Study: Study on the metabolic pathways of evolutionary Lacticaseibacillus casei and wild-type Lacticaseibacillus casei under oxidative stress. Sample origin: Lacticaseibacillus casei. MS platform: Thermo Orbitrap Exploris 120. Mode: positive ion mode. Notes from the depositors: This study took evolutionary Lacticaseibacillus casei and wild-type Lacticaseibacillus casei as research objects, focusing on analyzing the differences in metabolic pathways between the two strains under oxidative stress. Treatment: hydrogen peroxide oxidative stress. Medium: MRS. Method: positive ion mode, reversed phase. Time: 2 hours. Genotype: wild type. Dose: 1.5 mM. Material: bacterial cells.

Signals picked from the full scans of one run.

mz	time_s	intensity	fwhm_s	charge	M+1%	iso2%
552.2538	205	5.4e6	2	2	62	-
432.2806	205	5.3e6	2	1	20	-
692.3253	205	4.5e6	2	1	38	-
487.2401	205	4.2e6	2	1	31	-
496.7749	205	4.1e6	2	2	56	-
597.2889	205	3.9e6	2	1	23	-
546.2948	205	3.1e6	2	-	-	-
336.1918	205	3.0e6	2	1	20	-
716.8816	205	2.1e6	2	2	95	-
817.8949	205	2.1e6	2	2	98	-
658.6883	205	2.0e6	3	-	-	-
455.2142	205	1.3e7	2	1	25	-
393.2099	205	1.2e7	2	1	20	-
529.2985	205	8.3e6	3	1	28	-
314.2176	205	5.7e6	2	-	-	-
729.3433	205	5.5e6	2	2	69	-
297.1909	205	3.9e6	2	1	21	-
342.2494	205	3.4e6	2	-	-	-
244.6576	205	3.3e6	2	2	28	-
320.1607	205	3.3e6	3	-	-	-
856.4430	205	2.9e6	3	1	44	-
448.2314	205	2.2e6	1	2	45	-
810.4064	205	2.1e6	3	2	86	-
781.8948	206	1.5e7	3	2	79	-
853.4133	206	9.1e6	2	2	95	-
657.3574	206	5.5e6	2	1	55	-
330.2390	206	1.2e7	3	1	18	-
307.6792	206	7.0e6	2	2	32	-
278.1858	206	6.1e6	2	2	36	-
564.6166	206	4.0e6	2	3	62	-
302.1502	206	3.8e6	2	1	19	-
277.1185	206	3.4e6	2	-	-	-
594.7900	206	2.9e6	2	-	-	-
427.2191	206	2.3e6	3	-	-	-
492.2090	206	8.6e6	2	1	20	-
358.1612	206	6.4e6	2	1	16	-
635.2855	206	3.1e6	3	1	33	41
407.2394	206	2.4e6	3	-	-	-
185.1286	206	1.9e6	3	-	-	-
229.0973	206	4.7e6	2	1	16	-
762.3496	206	4.1e6	2	1	45	-
532.2974	206	3.7e6	4	1	30	-
403.2552	206	3.0e6	2	-	-	-
700.3524	206	2.2e6	3	-	-	-
318.1467	206	2.0e6	3	-	-	-
802.9061	207	2.6e6	2	2	91	-
723.4053	207	2.5e6	2	-	-	-
478.7499	207	2.4e6	2	2	64	-
731.8529	207	4.3e6	3	2	70	-
413.7269	207	3.6e6	3	2	42	-
402.2335	207	3.3e6	2	-	-	-
723.8900	207	2.6e6	3	-	-	-
272.1858	207	2.5e6	2	-	-	-
653.0227	207	2.1e6	2	3	87	-
72.4892	207	2.0e6	1	-	-	-
477.2310	207	1.4e7	2	1	17	-
113.0962	207	5.6e6	2	-	-	-
821.4523	207	4.8e6	2	1	47	-
391.1980	207	2.8e6	2	-	-	-
411.2304	207	2.6e6	2	2	43	-
956.4718	207	2.3e6	2	2	89	-
180.1020	208	5.7e6	2	-	-	-
456.2819	208	5.5e6	3	1	30	-
326.1237	208	5.0e6	3	1	17	-
649.8047	208	5.0e6	3	2	74	-
344.1342	208	4.5e6	3	1	17	-
767.3707	208	4.4e6	2	2	88	-
543.3143	208	4.1e6	3	1	24	-
72.4895	208	4.1e6	1	-	-	-
440.2508	208	3.6e6	2	1	26	24
478.2491	208	3.0e6	3	1	51	-
322.2121	208	2.5e6	2	2	41	-
431.2503	208	2.4e6	5	1	29	-
213.1597	208	2.0e6	2	-	-	-
211.1442	208	1.9e6	2	-	-	-
606.3173	208	1.9e6	3	2	70	-
492.3020	208	7.6e6	3	1	23	-
651.8026	208	7.5e6	2	2	64	-
482.2976	208	4.7e6	2	1	26	-
772.4215	208	3.1e6	3	1	38	-
556.7731	208	2.1e6	2	-	-	-
386.7141	208	2.0e6	2	-	-	-
824.9026	208	7.4e6	2	2	107	-
418.2648	208	5.0e6	2	1	18	-
274.1762	208	3.8e6	3	-	-	-
300.1555	208	3.6e6	3	-	-	-
304.1658	208	3.2e6	2	-	-	-
553.7964	208	3.1e6	2	2	71	-
520.2777	208	2.8e6	3	1	40	-
378.7163	208	2.8e6	2	2	32	-
429.2709	208	2.6e6	3	-	-	-
756.4263	208	2.1e6	2	1	45	-
571.3091	208	1.1e7	2	1	31	10
513.3035	208	1.0e7	2	1	23	-
527.3190	208	4.3e6	2	1	24	-
749.3716	208	3.6e6	2	2	85	-
320.1243	208	3.6e6	2	-	-	-
252.1525	208	3.4e6	2	2	29	-
453.2100	208	2.2e6	2	-	-	-
503.2713	208	2.0e6	3	-	-	-
